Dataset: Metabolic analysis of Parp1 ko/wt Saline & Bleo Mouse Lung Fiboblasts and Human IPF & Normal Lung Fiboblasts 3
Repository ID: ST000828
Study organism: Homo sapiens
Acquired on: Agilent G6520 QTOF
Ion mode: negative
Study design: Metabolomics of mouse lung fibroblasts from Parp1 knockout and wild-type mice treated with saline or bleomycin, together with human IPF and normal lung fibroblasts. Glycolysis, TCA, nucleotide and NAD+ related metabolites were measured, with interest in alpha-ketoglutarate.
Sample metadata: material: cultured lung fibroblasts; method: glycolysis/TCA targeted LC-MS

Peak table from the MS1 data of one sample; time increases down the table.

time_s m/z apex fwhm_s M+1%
1131 232.920 1.4e3 11 -
1131 115.075 1.1e3 15 -
1131 208.933 9.5e2 32 -
1131 904.877 8.2e2 13 -
1131 426.979 8.2e2 8 -
1131 494.910 7.4e2 10 -
1131 608.789 7.3e2 17 -
1132 482.968 3.0e3 21 -
1132 390.960 1.6e3 14 -
1133 516.884 1.2e3 22 -
1136 959.986 1.8e3 29 -
1136 275.016 1.5e3 12 -
1136 121.030 8.9e2 12 -
1137 112.896 8.3e2 20 -
1138 256.238 1.1e3 7 -
1138 843.883 8.3e2 11 -
1138 344.033 7.5e2 14 -
1140 487.289 9.2e2 7 -
1140 214.940 7.5e2 18 -
1141 114.977 7.4e2 15 -
1142 755.983 7.4e2 12 -
1143 256.235 1.5e3 20 -
1145 286.933 1.4e3 7 -
1145 230.910 9.4e2 8 -
1145 170.908 7.9e2 15 -
1145 596.016 7.7e2 112 -
1146 213.002 1.4e3 12 -
1146 210.915 1.3e3 25 -
1146 378.838 7.9e2 10 -
1146 330.575 7.6e2 13 -
1146 369.017 7.3e2 10 -
1147 302.907 2.9e3 16 -
1147 116.025 2.3e3 13 -
1147 304.904 1.6e3 14 -
1147 87.008 1.5e3 11 -
1147 458.943 1.1e3 9 -
1147 420.993 1.1e3 8 -
1147 309.955 1.1e3 14 -
1147 158.986 7.3e2 23 -
1147 326.951 7.3e2 15 -
1148 271.998 2.0e3 16 -
1148 266.933 1.5e3 12 -
1148 984.011 1.1e3 19 -
1148 742.065 1.1e3 14 52
1148 234.995 9.5e2 16 -
1148 376.838 9.0e2 12 -
1148 250.964 8.1e2 9 -
1149 192.902 1.2e3 27 -
1149 147.030 1.1e3 13 -
1149 427.018 7.5e2 6 -
1150 780.026 1.6e3 129 -
1151 662.151 1.3e3 14 27
1151 294.993 1.1e3 15 -
1151 190.899 7.7e2 28 -
1152 324.889 7.4e2 11 -
1153 270.934 1.3e3 30 -
1153 135.030 7.6e2 14 -
1154 778.143 7.3e2 14 -
1155 616.980 2.1e3 14 -
1155 85.029 1.9e3 13 -
1155 654.936 1.4e3 15 -
1155 344.035 7.5e2 13 -
1156 285.099 8.9e2 76 -
1157 174.952 1.7e3 29 -
1157 402.992 1.3e3 13 -
1157 248.882 1.3e3 18 -
1157 369.586 9.8e2 10 -
1157 115.074 7.2e2 5 -
1158 740.184 1.0e3 16 -
1159 208.931 8.6e2 16 -
1160 270.867 9.8e2 7 -
1162 236.859 1.4e3 17 -
1163 210.914 1.7e3 7 -
1163 230.913 1.5e3 45 -
1163 116.969 1.4e3 132 -
1163 248.879 1.3e3 27 -
1163 487.283 1.1e3 62 42
1164 150.945 9.1e2 23 -
1164 214.937 7.3e2 34 -
1166 170.906 1.0e3 28 -
1166 193.052 7.9e2 14 -
1166 302.781 7.8e2 29 -
1166 346.059 7.3e2 8 -
1167 112.895 9.2e2 58 -
1167 158.985 8.1e2 16 -
1167 344.795 7.4e2 11 -
1169 220.885 1.0e3 40 -
1171 270.932 1.8e3 70 -
1171 285.101 9.7e2 9 -
1171 344.030 9.6e2 35 -
1171 284.267 9.3e2 33 -
1171 304.777 8.8e2 55 -
1171 651.094 8.1e2 14 -
1171 286.909 7.2e2 12 -
1172 194.948 9.3e2 11 -
1172 310.793 7.9e2 7 -
1174 344.801 8.0e2 11 -
1174 325.025 7.8e2 10 -
1175 246.889 1.6e3 45 -
1175 152.938 1.1e3 155 -
1176 236.862 1.3e3 34 -
1176 294.821 7.8e2 70 -
1177 94.980 1.8e3 179 -
1177 262.834 8.8e2 11 -
1178 208.934 1.1e3 43 -
1178 806.236 8.4e2 12 -
1179 170.909 9.2e2 14 -
1179 112.893 7.4e2 10 -
1179 346.053 7.3e2 8 -
1180 270.868 9.1e2 19 -
1181 192.956 2.7e3 237 -
1181 249.033 1.9e3 32 -
1181 174.951 1.5e3 28 -
1182 605.996 2.0e3 37 -
1182 308.888 8.8e2 14 -
1182 939.998 8.0e2 9 -
1182 1063.017 7.1e2 76 -
1183 230.912 1.5e3 30 -
1183 230.850 1.1e3 61 -
1183 114.980 9.3e2 64 -
1183 325.016 8.6e2 22 -
1185 246.886 1.6e3 9 -
1186 261.056 1.2e3 123 -
1187 249.034 1.8e3 43 -
1187 984.006 1.1e3 35 -
1187 281.247 1.1e3 28 -
1187 115.075 9.2e2 32 -
1189 227.201 8.0e2 30 -
1189 121.029 7.2e2 27 -
1191 537.909 1.6e3 15 -
1192 448.002 1.2e3 13 -
1192 259.017 8.3e2 12 -
1193 346.052 1.2e3 28 -
1193 170.905 1.1e3 22 -
1193 539.906 9.4e2 14 -
1193 402.994 8.5e2 15 -
1194 441.038 2.1e3 17 -
1194 499.953 8.4e2 17 -
1194 143.107 8.0e2 33 -
1195 346.056 1.2e3 24 -
1196 220.886 1.1e3 73 -
1196 241.216 1.0e3 63 -
1197 310.796 8.3e2 11 -
1197 143.104 7.4e2 13 -
1198 285.099 1.0e3 34 -
1198 190.895 7.9e2 6 -
1198 130.086 7.2e2 25 -
1199 258.918 7.2e2 7 -
1200 170.908 1.0e3 19 -
1201 176.044 9.8e2 48 -
1202 281.248 9.7e2 88 -
1203 256.236 1.5e3 52 -
1203 188.902 1.4e3 158 -
1203 208.934 1.2e3 12 -
1203 229.011 1.1e3 50 -
1203 308.879 9.3e2 7 -
1204 92.928 1.0e3 23 -
1205 558.062 1.6e3 133 -
1205 347.039 1.0e3 28 -
1206 285.096 7.9e2 10 -
1206 227.199 7.6e2 13 -
1207 230.914 1.4e3 35 -
1207 984.002 9.7e2 17 -
1207 1080.008 7.3e2 50 -
1208 110.898 1.2e3 140 -
1208 284.266 9.5e2 10 -
1209 168.912 1.8e3 180 -
1209 378.710 7.3e2 24 -
1210 108.901 1.8e3 132 -
1210 246.888 1.7e3 47 -
1211 959.995 2.3e3 12 -
1212 208.931 1.1e3 9 -
1213 134.937 8.0e2 10 -
1213 1005.970 7.5e2 117 -
1213 344.799 7.4e2 17 -
1215 299.007 8.5e2 7 -
1217 132.938 3.2e3 256 -
1217 270.870 1.1e3 33 -
1217 193.052 7.9e2 43 -
1220 191.017 8.0e2 15 -
1221 206.868 1.1e3 84 -
1221 857.973 9.6e2 157 -
1222 330.897 8.5e2 20 -
1222 171.102 7.7e2 21 -
1222 487.280 7.7e2 9 -
1223 288.908 7.9e2 21 -
1223 308.881 7.8e2 9 -
1224 190.896 7.2e2 10 -
1225 259.019 8.3e2 6 -
1225 310.794 7.9e2 30 -
1226 210.917 2.2e3 24 -
1227 450.874 9.4e2 17 -
1227 463.066 7.4e2 16 -
1228 130.087 8.3e2 17 -
1229 230.530 1.9e3 17 -
1229 347.042 7.5e2 5 -
1230 462.065 3.1e3 14 -
1230 500.021 2.2e3 16 22
1230 119.135 1.2e3 17 -
1230 360.969 1.0e3 17 -
